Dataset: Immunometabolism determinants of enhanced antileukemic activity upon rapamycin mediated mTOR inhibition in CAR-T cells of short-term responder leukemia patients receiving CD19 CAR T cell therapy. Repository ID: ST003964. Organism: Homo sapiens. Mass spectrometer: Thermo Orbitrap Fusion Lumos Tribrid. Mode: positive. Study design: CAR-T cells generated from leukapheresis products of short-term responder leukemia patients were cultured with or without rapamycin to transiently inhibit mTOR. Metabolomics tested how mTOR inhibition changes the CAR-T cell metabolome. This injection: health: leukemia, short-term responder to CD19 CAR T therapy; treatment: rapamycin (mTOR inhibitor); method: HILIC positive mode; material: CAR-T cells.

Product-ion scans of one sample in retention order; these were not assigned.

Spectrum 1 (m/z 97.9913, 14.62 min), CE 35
mz=70.0649 int=942
mz=56.9647 int=925
mz=56.0494 int=999
mz=43.9420 int=760

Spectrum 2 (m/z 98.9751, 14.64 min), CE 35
mz=95.9831 int=199
mz=56.0677 int=209
mz=54.0339 int=252
mz=43.0177 int=999

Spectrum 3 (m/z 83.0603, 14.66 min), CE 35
mz=83.0602 int=10
mz=42.0337 int=999

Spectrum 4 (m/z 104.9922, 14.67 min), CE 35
mz=99.0644 int=392
mz=95.0490 int=999
mz=77.0382 int=476
mz=76.9696 int=439
mz=64.0157 int=889

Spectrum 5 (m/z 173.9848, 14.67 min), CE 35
mz=165.7864 int=590
mz=143.2984 int=610
mz=119.7573 int=650
mz=103.7417 int=627
mz=94.3730 int=613
mz=91.3654 int=643
mz=72.7816 int=644
mz=55.8181 int=596
mz=55.5114 int=592
mz=50.7248 int=999

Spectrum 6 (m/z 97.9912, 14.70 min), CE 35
mz=91.9603 int=565
mz=56.9646 int=999
mz=56.0494 int=682
mz=42.0338 int=903

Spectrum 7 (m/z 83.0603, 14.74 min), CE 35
mz=83.0601 int=10
mz=42.0337 int=999

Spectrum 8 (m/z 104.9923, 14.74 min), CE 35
mz=96.8721 int=363
mz=95.0490 int=999
mz=94.9405 int=395
mz=91.0546 int=423
mz=77.0385 int=440
mz=64.0156 int=887
mz=60.0656 int=463

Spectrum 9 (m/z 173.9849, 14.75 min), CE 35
mz=128.9252 int=823
mz=113.0425 int=837
mz=91.0540 int=827
mz=62.8851 int=999

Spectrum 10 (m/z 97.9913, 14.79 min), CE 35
mz=96.1156 int=501
mz=56.0493 int=999
mz=42.0337 int=696

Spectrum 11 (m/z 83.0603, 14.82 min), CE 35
mz=42.0337 int=999

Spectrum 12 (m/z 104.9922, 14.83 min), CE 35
mz=95.0491 int=551
mz=74.2370 int=247
mz=65.2665 int=222
mz=64.0155 int=999
mz=57.5461 int=244
mz=53.5490 int=256

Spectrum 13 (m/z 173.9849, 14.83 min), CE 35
mz=114.1339 int=662
mz=109.8014 int=709
mz=97.4015 int=732
mz=87.8182 int=615
mz=68.2929 int=635
mz=62.5678 int=633
mz=52.8839 int=610
mz=50.7250 int=999
mz=49.5402 int=711
mz=49.2892 int=749

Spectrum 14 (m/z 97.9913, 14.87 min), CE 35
mz=96.0554 int=629
mz=87.9213 int=627
mz=56.0493 int=999
mz=42.0338 int=951

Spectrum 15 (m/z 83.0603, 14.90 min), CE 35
mz=42.0337 int=999

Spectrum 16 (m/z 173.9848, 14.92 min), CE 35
mz=133.9996 int=563
mz=111.5579 int=416
mz=104.8912 int=437
mz=86.7672 int=402
mz=86.0598 int=480
mz=50.7250 int=999
mz=46.3577 int=383
mz=44.5413 int=434
mz=44.4453 int=398
mz=44.3542 int=431

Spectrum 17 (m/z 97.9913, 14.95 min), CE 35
mz=77.9929 int=676
mz=67.8890 int=563
mz=66.0929 int=567
mz=56.9645 int=590
mz=56.0494 int=999
mz=42.0337 int=669

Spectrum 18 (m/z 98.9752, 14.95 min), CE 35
mz=71.0601 int=184
mz=59.9056 int=157
mz=53.0818 int=142
mz=43.0177 int=999

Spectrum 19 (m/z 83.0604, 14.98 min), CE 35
mz=42.0337 int=999

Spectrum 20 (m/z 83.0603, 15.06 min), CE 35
mz=83.0601 int=35
mz=42.0337 int=999

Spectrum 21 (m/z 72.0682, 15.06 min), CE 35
mz=65.2651 int=22
mz=57.8146 int=26
mz=57.0571 int=614
mz=56.0493 int=132
mz=55.0540 int=948
mz=53.2465 int=22
mz=53.0384 int=47
mz=44.0493 int=185
mz=43.0415 int=366
mz=42.0337 int=999

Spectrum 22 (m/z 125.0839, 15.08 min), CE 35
mz=125.0840 int=26
mz=83.0600 int=17
mz=56.0493 int=13
mz=43.0370 int=405
mz=43.0307 int=55
mz=42.0337 int=999

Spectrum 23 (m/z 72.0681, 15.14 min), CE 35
mz=57.0571 int=667
mz=56.0493 int=161
mz=55.0541 int=999
mz=55.0178 int=19
mz=53.0385 int=41
mz=50.7246 int=23
mz=44.0493 int=179
mz=43.0415 int=330
mz=43.0177 int=34
mz=42.0337 int=970

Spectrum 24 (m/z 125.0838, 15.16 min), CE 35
mz=95.1253 int=29
mz=78.8874 int=35
mz=75.0135 int=32
mz=43.0370 int=422
mz=43.0307 int=95
mz=42.0337 int=999

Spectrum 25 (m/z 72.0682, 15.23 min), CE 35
mz=57.0571 int=719
mz=56.0493 int=133
mz=55.0541 int=999
mz=55.0177 int=33
mz=53.0384 int=29
mz=44.0493 int=209
mz=44.0129 int=19
mz=43.0415 int=214
mz=43.0178 int=29
mz=42.0337 int=759

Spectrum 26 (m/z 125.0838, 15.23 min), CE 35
mz=109.0759 int=13
mz=106.0953 int=13
mz=103.9936 int=12
mz=102.0676 int=13
mz=97.0757 int=13
mz=83.0601 int=49
mz=62.9268 int=13
mz=43.0370 int=441
mz=43.0307 int=65
mz=42.0337 int=999

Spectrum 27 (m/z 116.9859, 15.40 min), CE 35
mz=76.0189 int=479
mz=68.4632 int=509
mz=61.5458 int=461
mz=55.9961 int=475
mz=54.8492 int=535
mz=53.8227 int=474
mz=52.8058 int=550
mz=50.7247 int=999
mz=49.8277 int=514
mz=44.6957 int=504

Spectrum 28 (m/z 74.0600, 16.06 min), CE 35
mz=62.4357 int=999

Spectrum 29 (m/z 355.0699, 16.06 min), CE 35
mz=280.4409 int=891
mz=274.1652 int=911
mz=178.2900 int=999
mz=176.3319 int=832
mz=120.7590 int=971
mz=118.7638 int=856
mz=87.3444 int=805
mz=64.4353 int=896
mz=62.5466 int=771

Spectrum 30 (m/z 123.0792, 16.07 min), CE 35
mz=85.1771 int=345
mz=79.2830 int=332
mz=78.4768 int=388
mz=71.5242 int=353
mz=71.1916 int=406
mz=71.1817 int=391
mz=64.1900 int=348
mz=57.6269 int=373
mz=50.7253 int=999
mz=46.1677 int=343

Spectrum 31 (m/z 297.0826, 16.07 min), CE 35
mz=286.2091 int=959
mz=276.0571 int=896
mz=272.9374 int=999
mz=244.0988 int=887
mz=179.8287 int=897
mz=121.9844 int=890
mz=111.0248 int=851
mz=109.9748 int=928
mz=90.9781 int=942
mz=70.9163 int=844
